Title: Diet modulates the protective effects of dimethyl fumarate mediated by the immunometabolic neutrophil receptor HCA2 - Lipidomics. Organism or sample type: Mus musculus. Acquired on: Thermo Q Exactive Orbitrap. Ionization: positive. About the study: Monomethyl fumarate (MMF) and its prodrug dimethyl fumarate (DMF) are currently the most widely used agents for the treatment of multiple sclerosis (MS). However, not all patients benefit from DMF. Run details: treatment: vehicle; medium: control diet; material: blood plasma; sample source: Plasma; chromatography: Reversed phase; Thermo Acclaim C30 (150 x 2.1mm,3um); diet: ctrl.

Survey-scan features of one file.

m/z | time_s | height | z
733.961 | 178 | 5.5e6 | -
778.740 | 178 | 5.2e6 | -
678.930 | 178 | 4.0e6 | -
839.533 | 178 | 3.8e6 | -
879.213 | 178 | 3.5e6 | -
1001.956 | 178 | 3.3e6 | 3
861.876 | 178 | 2.8e6 | -
811.177 | 181 | 9.4e6 | 1
734.212 | 181 | 6.7e6 | 2
958.933 | 181 | 6.0e6 | 3
871.891 | 181 | 5.0e6 | 3
711.949 | 181 | 5.0e6 | -
959.942 | 181 | 4.6e6 | -
930.592 | 181 | 4.6e6 | -
835.187 | 181 | 4.3e6 | 3
861.043 | 181 | 3.9e6 | -
600.391 | 184 | 6.6e6 | 3
901.240 | 184 | 6.0e6 | -
864.538 | 184 | 6.0e6 | -
791.161 | 184 | 5.5e6 | -
1296.304 | 184 | 5.1e6 | -
690.187 | 184 | 5.0e6 | -
1273.788 | 184 | 4.8e6 | -
817.017 | 184 | 4.0e6 | 2
795.005 | 184 | 3.3e6 | -
820.177 | 184 | 3.0e6 | 3
806.171 | 184 | 2.7e6 | -
712.200 | 187 | 1.1e7 | -
870.881 | 187 | 8.6e6 | 3
900.906 | 187 | 7.7e6 | -
1029.621 | 187 | 6.3e6 | -
795.506 | 187 | 5.4e6 | -
586.050 | 187 | 4.7e6 | -
1229.759 | 187 | 4.5e6 | 2
745.720 | 187 | 4.0e6 | -
1252.277 | 187 | 3.9e6 | -
701.695 | 187 | 3.4e6 | -
781.504 | 190 | 1.2e7 | 2
759.492 | 190 | 1.1e7 | 2
842.205 | 190 | 8.8e6 | -
797.170 | 190 | 8.0e6 | -
459.245 | 190 | 7.9e6 | -
827.193 | 190 | 6.8e6 | -
767.151 | 190 | 6.3e6 | -
857.215 | 190 | 6.2e6 | -
737.479 | 190 | 6.0e6 | -
842.875 | 190 | 5.4e6 | -
878.879 | 190 | 3.9e6 | -
812.854 | 190 | 3.8e6 | -
724.468 | 190 | 3.4e6 | -
737.800 | 190 | 2.6e6 | -
454.289 | 192 | 8.9e6 | -
767.820 | 192 | 7.6e6 | -
945.607 | 192 | 6.1e6 | -
1534.989 | 192 | 5.0e6 | -
752.810 | 192 | 4.7e6 | -
715.467 | 192 | 2.9e6 | -
781.827 | 195 | 1.2e7 | 3
665.768 | 195 | 5.5e6 | 3
680.442 | 195 | 5.3e6 | 3
968.125 | 195 | 4.4e6 | -
757.484 | 195 | 3.7e6 | -
528.390 | 198 | 9.1e6 | -
777.167 | 198 | 7.7e6 | 3
791.841 | 198 | 6.2e6 | 3
1068.684 | 200 | 1.2e7 | 2
651.427 | 200 | 1.2e7 | -
762.491 | 200 | 9.7e6 | 3
892.535 | 200 | 9.4e6 | 2
485.260 | 200 | 8.9e6 | -
1090.694 | 200 | 8.2e6 | 2
923.596 | 200 | 7.0e6 | 2
884.020 | 200 | 6.9e6 | -
1112.707 | 200 | 5.2e6 | 2
936.560 | 200 | 4.6e6 | -
1012.148 | 200 | 4.3e6 | -
901.583 | 203 | 1.1e7 | 2
621.742 | 203 | 1.1e7 | 3
607.401 | 203 | 8.1e6 | -
636.418 | 203 | 7.1e6 | 3
914.549 | 203 | 5.7e6 | -
817.984 | 206 | 1.1e7 | 2
950.605 | 206 | 9.9e6 | -
773.957 | 206 | 8.6e6 | 2
862.008 | 206 | 8.4e6 | 2
840.496 | 206 | 6.9e6 | -
624.740 | 206 | 6.5e6 | -
946.111 | 206 | 4.9e6 | -
740.547 | 206 | 4.1e6 | -
972.620 | 206 | 2.5e6 | -
906.078 | 209 | 1.0e7 | 2
548.367 | 209 | 1.0e7 | -
592.391 | 209 | 5.9e6 | 3
654.091 | 209 | 4.1e6 | -
884.065 | 212 | 1.1e7 | 2
782.470 | 212 | 1.0e7 | 2
928.090 | 212 | 7.6e6 | -
760.457 | 212 | 6.9e6 | -
752.444 | 212 | 6.7e6 | -
1811.142 | 212 | 6.4e6 | -
1855.170 | 212 | 5.4e6 | 1
1768.124 | 212 | 4.9e6 | -
743.931 | 212 | 2.5e6 | -
791.518 | 215 | 1.1e7 | 2
769.505 | 215 | 9.8e6 | 2
813.531 | 215 | 8.4e6 | 2
1679.068 | 215 | 7.1e6 | 1
1723.096 | 215 | 6.5e6 | 1
1238.723 | 215 | 6.4e6 | 1
1282.748 | 215 | 5.7e6 | -
595.387 | 215 | 4.7e6 | 3
747.492 | 215 | 4.2e6 | 2
1195.701 | 215 | 4.1e6 | -
1635.043 | 218 | 8.0e6 | -
1591.017 | 218 | 6.8e6 | 1
557.038 | 218 | 6.2e6 | 3
532.334 | 218 | 6.1e6 | -
1546.991 | 218 | 5.5e6 | -
310.280 | 218 | 3.9e6 | -
765.990 | 218 | 3.1e6 | -
730.977 | 218 | 2.5e6 | -
309.277 | 221 | 1.1e7 | -
616.173 | 224 | 1.2e7 | 1
1194.699 | 224 | 7.9e6 | -
1150.672 | 224 | 7.2e6 | 1
1106.647 | 224 | 5.5e6 | 1
1062.622 | 224 | 4.3e6 | -
1414.913 | 224 | 3.6e6 | -
1370.889 | 224 | 2.7e6 | -
729.975 | 226 | 7.9e6 | 2
672.449 | 226 | 7.2e6 | 2
536.368 | 226 | 4.5e6 | -
554.173 | 226 | 3.2e6 | -
371.099 | 226 | 3.1e6 | -
400.376 | 226 | 1.4e6 | -
518.319 | 228 | 2.0e6 | -
650.436 | 231 | 5.8e6 | 1
1139.536 | 231 | 3.6e6 | 1
1137.699 | 236 | 4.6e6 | -
675.448 | 236 | 3.6e6 | -
690.123 | 236 | 2.8e6 | -
959.626 | 238 | 4.8e6 | 1
1004.154 | 238 | 3.7e6 | -
341.303 | 238 | 2.1e6 | -
1070.213 | 240 | 1.2e7 | -
937.612 | 240 | 7.3e6 | -
894.088 | 240 | 6.2e6 | -
982.141 | 240 | 3.7e6 | -
1085.682 | 240 | 3.3e6 | -
660.772 | 240 | 3.1e6 | -
808.031 | 240 | 2.3e6 | 2
489.283 | 240 | 2.1e6 | -
563.327 | 240 | 1.9e6 | -
1073.746 | 243 | 8.3e6 | -
863.068 | 243 | 4.0e6 | -
1138.703 | 243 | 2.3e6 | -
482.322 | 245 | 1.2e7 | 1
872.624 | 245 | 3.3e6 | -
617.080 | 245 | 1.9e6 | -
850.062 | 246 | 8.5e6 | -
872.076 | 246 | 8.3e6 | 2
828.552 | 246 | 4.4e6 | -
828.596 | 246 | 3.6e6 | -
1027.663 | 246 | 3.2e6 | -
885.079 | 246 | 2.3e6 | -
805.534 | 249 | 7.7e6 | 2
562.324 | 249 | 6.9e6 | -
784.023 | 249 | 5.3e6 | -
572.365 | 249 | 4.8e6 | -
614.337 | 249 | 4.3e6 | -
818.542 | 249 | 2.4e6 | 2
497.339 | 249 | 1.2e6 | -
761.509 | 251 | 2.6e6 | -
739.495 | 251 | 2.3e6 | -
796.529 | 251 | 1.7e6 | -
616.172 | 251 | 1.5e6 | -
576.399 | 251 | 1.5e6 | -
504.302 | 251 | 7.5e5 | -
744.502 | 251 | 6.1e5 | -
522.352 | 253 | 9.5e5 | -
758.843 | 253 | 7.0e5 | -
629.434 | 253 | 7.0e5 | -
699.806 | 253 | 6.7e5 | -
728.820 | 253 | 6.6e5 | -
714.817 | 253 | 5.8e5 | 3
1063.712 | 253 | 5.5e5 | -
697.482 | 253 | 4.8e5 | -
408.305 | 254 | 3.1e6 | 1
793.622 | 254 | 2.6e6 | 1
424.279 | 254 | 1.3e6 | 1
406.290 | 254 | 1.0e6 | -
266.170 | 254 | 9.2e5 | -
772.509 | 254 | 3.2e5 | 3
694.460 | 254 | 3.0e5 | -
860.563 | 254 | 2.4e5 | -
1040.695 | 255 | 9.5e5 | 2
893.081 | 255 | 7.8e5 | -
937.109 | 255 | 5.0e5 | -
1062.202 | 255 | 3.8e5 | 2
933.604 | 255 | 3.5e5 | -
1003.649 | 255 | 3.0e5 | -
961.606 | 255 | 2.4e5 | -
628.190 | 257 | 4.5e6 | 1
585.266 | 257 | 2.3e6 | 1
366.217 | 257 | 2.1e6 | 1
996.668 | 257 | 2.0e6 | 2
508.373 | 257 | 1.3e6 | 1
608.469 | 257 | 6.6e5 | -
433.282 | 257 | 6.2e5 | -
700.141 | 257 | 6.2e5 | -
1017.674 | 257 | 6.2e5 | 2
826.539 | 257 | 6.1e5 | -
607.248 | 257 | 4.9e5 | -
695.469 | 257 | 4.3e5 | -
1037.740 | 257 | 4.1e5 | -
338.339 | 257 | 4.0e5 | -
371.098 | 257 | 3.9e5 | -
728.486 | 257 | 3.9e5 | -
700.476 | 257 | 3.2e5 | -
995.150 | 257 | 3.0e5 | -
1021.654 | 257 | 2.5e5 | -
848.801 | 257 | 2.5e5 | -
881.065 | 257 | 2.4e5 | -
670.789 | 257 | 2.4e5 | -
930.630 | 259 | 1.1e6 | 2
995.663 | 259 | 8.6e5 | -
664.451 | 259 | 3.4e5 | -
782.513 | 259 | 3.0e5 | -
952.137 | 261 | 1.1e6 | 2
974.150 | 261 | 9.5e5 | 2
707.502 | 261 | 8.7e5 | 1
510.388 | 264 | 6.4e6 | 1
560.365 | 264 | 4.0e6 | 1
908.617 | 264 | 8.6e5 | 2
501.292 | 264 | 8.5e5 | -
532.370 | 264 | 8.0e5 | -
886.601 | 264 | 5.9e5 | 2
520.372 | 264 | 5.5e5 | -
466.326 | 264 | 4.2e5 | -
978.639 | 264 | 3.1e5 | -
792.508 | 264 | 3.1e5 | -
473.297 | 264 | 3.0e5 | -
859.053 | 264 | 2.9e5 | -
564.399 | 264 | 2.7e5 | -
859.304 | 264 | 2.5e5 | -
892.323 | 264 | 2.4e5 | -
793.622 | 266 | 5.5e6 | 1
771.640 | 266 | 2.9e6 | 1
489.309 | 266 | 1.4e6 | -
431.381 | 266 | 1.1e6 | 1
511.291 | 266 | 1.1e6 | -
362.300 | 266 | 1.1e6 | 1
710.193 | 266 | 4.0e5 | -
536.404 | 266 | 3.9e5 | -
865.092 | 266 | 3.1e5 | -
334.306 | 266 | 2.4e5 | -
678.466 | 270 | 1.3e6 | 1
700.448 | 270 | 2.7e5 | -
901.568 | 270 | 2.7e5 | -
508.409 | 270 | 2.5e5 | -
699.133 | 273 | 4.0e5 | -
393.294 | 273 | 2.7e5 | -
503.325 | 275 | 1.4e6 | 1
669.781 | 275 | 5.0e5 | 3
655.105 | 275 | 4.8e5 | 3
684.457 | 275 | 3.6e5 | 3
563.382 | 275 | 3.5e5 | -
456.401 | 275 | 3.5e5 | -
520.352 | 275 | 3.5e5 | -
562.419 | 275 | 3.2e5 | -
640.430 | 277 | 3.9e5 | 3
625.754 | 277 | 3.4e5 | 3
963.293 | 279 | 2.7e5 | -
955.585 | 280 | 3.4e6 | 1
615.456 | 280 | 1.2e6 | 1
885.593 | 280 | 9.3e5 | 2
547.289 | 280 | 9.0e5 | 1
907.608 | 280 | 8.8e5 | 2
525.307 | 280 | 8.7e5 | 1
629.435 | 280 | 4.4e5 | 1
715.448 | 280 | 3.5e5 | -
546.350 | 282 | 5.0e6 | 1
950.632 | 282 | 3.7e6 | 1
1029.671 | 282 | 1.9e6 | 1
487.277 | 282 | 1.2e6 | -
812.539 | 282 | 9.5e5 | 1
841.567 | 282 | 9.3e5 | 2
863.580 | 282 | 8.7e5 | 2
720.454 | 282 | 6.7e5 | -
544.336 | 282 | 6.1e5 | -
453.316 | 282 | 4.5e5 | -
459.246 | 282 | 4.1e5 | -
1051.649 | 282 | 3.7e5 | -
705.517 | 282 | 3.6e5 | -
782.564 | 282 | 3.0e5 | -
940.590 | 282 | 3.0e5 | -
758.566 | 282 | 3.0e5 | -
826.287 | 282 | 2.7e5 | -
902.375 | 282 | 2.7e5 | -
879.550 | 282 | 2.6e5 | -
884.161 | 282 | 2.6e5 | -
760.581 | 282 | 2.5e5 | -
611.079 | 282 | 2.4e5 | 3
869.562 | 282 | 2.4e5 | -
790.556 | 284 | 1.6e6 | 1
518.319 | 284 | 1.2e6 | -
838.557 | 284 | 8.5e5 | 1
542.319 | 284 | 4.9e5 | -
633.467 | 284 | 3.8e5 | -
928.587 | 284 | 3.7e5 | -
985.630 | 284 | 3.5e5 | -
1011.637 | 284 | 3.0e5 | -
949.625 | 284 | 3.0e5 | -
904.592 | 284 | 2.9e5 | -
911.584 | 284 | 2.9e5 | -
911.181 | 284 | 2.8e5 | -
1182.747 | 284 | 2.8e5 | -
1022.662 | 284 | 2.8e5 | -
852.532 | 284 | 2.7e5 | -
967.622 | 284 | 2.6e5 | 2
849.343 | 284 | 2.6e5 | -
786.597 | 284 | 2.6e5 | -
866.755 | 284 | 2.6e5 | -
920.844 | 284 | 2.5e5 | -
828.536 | 284 | 2.4e5 | -
819.554 | 287 | 5.3e5 | 2
875.557 | 287 | 4.4e5 | -
389.971 | 287 | 3.7e5 | -
1006.644 | 287 | 3.2e5 | -
902.177 | 287 | 2.8e5 | -
1056.670 | 287 | 2.7e5 | -
1007.989 | 287 | 2.4e5 | -
804.275 | 287 | 2.4e5 | -
457.958 | 287 | 2.4e5 | -
574.382 | 289 | 1.1e7 | 1
578.415 | 289 | 5.0e6 | 1
600.397 | 289 | 2.9e6 | 1
515.309 | 289 | 1.6e6 | -
310.309 | 289 | 1.5e6 | -
797.539 | 289 | 7.3e5 | 2
683.504 | 289 | 5.2e5 | -
725.515 | 289 | 5.1e5 | 1
836.537 | 289 | 4.6e5 | -
860.538 | 289 | 4.3e5 | 1
534.389 | 289 | 3.9e5 | -
818.517 | 289 | 3.7e5 | -
919.583 | 289 | 3.6e5 | -
642.369 | 289 | 3.4e5 | -
1127.713 | 289 | 3.3e5 | -
875.759 | 289 | 3.1e5 | -
1160.731 | 289 | 3.1e5 | -
979.372 | 289 | 3.0e5 | -
840.338 | 289 | 3.0e5 | -
849.748 | 289 | 2.9e5 | -
866.956 | 289 | 2.9e5 | -
875.961 | 289 | 2.7e5 | -
841.526 | 289 | 2.6e5 | -
976.623 | 289 | 2.6e5 | -
857.950 | 289 | 2.5e5 | -
871.146 | 289 | 2.5e5 | -
920.191 | 289 | 2.3e5 | -
788.542 | 291 | 1.1e6 | 1
413.264 | 291 | 5.1e5 | -
853.535 | 291 | 4.4e5 | -
1023.648 | 291 | 4.4e5 | -
1034.655 | 291 | 4.2e5 | -
1057.677 | 291 | 4.0e5 | -
1012.645 | 291 | 4.0e5 | -
858.553 | 291 | 3.9e5 | -
884.767 | 291 | 3.6e5 | -
867.156 | 291 | 3.5e5 | -
978.303 | 291 | 3.5e5 | -
968.365 | 291 | 3.4e5 | -
915.574 | 291 | 3.4e5 | -
930.584 | 291 | 3.4e5 | -
941.662 | 291 | 3.3e5 | -
990.378 | 291 | 3.2e5 | -
965.656 | 291 | 3.2e5 | -
871.547 | 291 | 3.0e5 | -
884.364 | 291 | 2.8e5 | -
775.527 | 291 | 2.8e5 | -
1023.398 | 291 | 2.8e5 | -
1204.755 | 291 | 2.6e5 | -
812.214 | 291 | 2.6e5 | -
844.731 | 291 | 2.6e5 | -
949.288 | 291 | 2.6e5 | -
909.839 | 291 | 2.5e5 | -
990.128 | 291 | 2.5e5 | -
957.359 | 294 | 3.5e5 | -
831.532 | 294 | 3.3e5 | -
767.854 | 294 | 3.1e5 | 3
858.351 | 294 | 2.7e5 | -
836.329 | 294 | 2.5e5 | -
884.966 | 294 | 2.4e5 | -
988.171 | 294 | 2.4e5 | -
393.295 | 297 | 3.1e6 | -
1012.392 | 297 | 3.5e5 | -
753.179 | 297 | 3.4e5 | 3
835.925 | 297 | 3.1e5 | -
853.738 | 297 | 2.9e5 | -
